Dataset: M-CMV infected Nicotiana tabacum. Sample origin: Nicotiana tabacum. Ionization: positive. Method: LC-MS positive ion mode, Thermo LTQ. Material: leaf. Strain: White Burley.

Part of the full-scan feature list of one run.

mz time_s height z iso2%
443.6 203 2.5e4 - -
129.1 203 2.3e4 - -
256.2 203 1.8e4 - -
642.3 203 1.5e4 - -
470.3 203 1.2e4 - -
310.2 203 1.1e4 - -
564.5 203 5.7e4 1 14
268.2 203 2.9e4 - -
262.2 203 2.0e4 - -
260.2 203 2.0e4 - -
230.1 203 1.5e4 - -
444.4 203 1.4e4 - -
119.0 203 1.3e4 - -
428.4 203 1.3e4 - -
446.3 203 1.2e4 - -
437.7 203 1.1e4 - -
343.3 204 3.8e4 - -
869.8 204 2.8e4 1 21
344.3 204 2.6e4 - -
229.1 204 2.1e4 - -
435.3 204 2.1e4 - -
727.1 204 1.6e4 1 -
148.1 204 1.4e4 - -
345.4 204 1.3e4 - -
673.7 204 1.1e4 - -
270.2 204 5.4e4 - -
272.2 204 2.4e4 - -
679.6 204 1.8e4 1 -
286.4 204 1.5e4 - -
252.2 204 1.5e4 - -
257.2 204 1.5e4 - -
411.4 204 1.4e4 - -
458.3 204 1.3e4 - -
578.7 204 1.1e4 - -
538.3 204 2.8e4 1 24
857.1 204 2.2e4 - -
357.2 204 2.0e4 - -
454.6 204 2.0e4 - -
674.4 204 2.0e4 1 -
908.6 204 1.7e4 - -
426.5 204 1.4e4 - -
537.3 204 1.3e4 - -
534.9 204 1.2e4 - -
445.4 204 1.1e4 - -
541.3 204 1.1e4 - -
536.2 205 2.1e4 - -
552.2 205 2.0e4 1 29
463.3 205 1.7e4 - -
246.2 205 1.6e4 - -
431.5 205 1.4e4 - -
170.1 205 1.4e4 - -
543.5 205 1.3e4 - -
371.3 205 1.3e4 - -
381.4 205 1.2e4 - -
518.6 205 1.2e4 - -
459.4 205 1.1e4 - -
449.5 205 1.0e4 - -
306.2 205 1.0e4 - -
384.2 205 1.6e4 - -
378.3 205 1.5e4 - -
718.2 206 2.8e4 1 12
644.3 206 2.5e4 1 19
298.1 206 5.4e4 1 -
303.5 207 4.3e4 - -
173.1 207 3.7e4 - -
688.2 207 1.5e4 1 -
258.2 207 1.4e4 - -
325.3 207 1.4e4 - -
389.4 207 1.7e4 - -
86.2 208 1.0e4 - -
175.1 208 1.5e4 - -
214.1 208 4.4e4 - -
608.6 208 3.2e4 1 -
313.3 208 3.2e4 - -
520.4 208 1.4e4 - -
339.4 209 1.0e4 - -
328.3 209 1.0e4 - -
361.3 209 2.4e4 - -
383.4 209 2.0e4 - -
285.2 209 1.9e4 - -
378.2 209 1.7e4 - -
407.3 209 1.5e4 - -
284.1 209 1.4e4 - -
379.3 209 1.4e4 - -
158.2 209 1.3e4 - -
611.2 209 1.1e4 - -
454.2 209 1.1e4 - -
382.3 209 1.0e4 - -
726.6 209 1.0e4 - -
232.1 210 2.4e4 - -
429.4 210 1.3e4 - -
362.4 210 1.3e4 - -
514.2 210 1.2e4 - -
116.0 210 2.4e4 - -
233.3 210 1.8e4 - -
347.3 210 1.8e4 - -
447.2 210 1.1e4 - -
292.2 211 1.6e4 - -
346.2 211 1.2e4 - -
106.0 211 3.5e4 - -
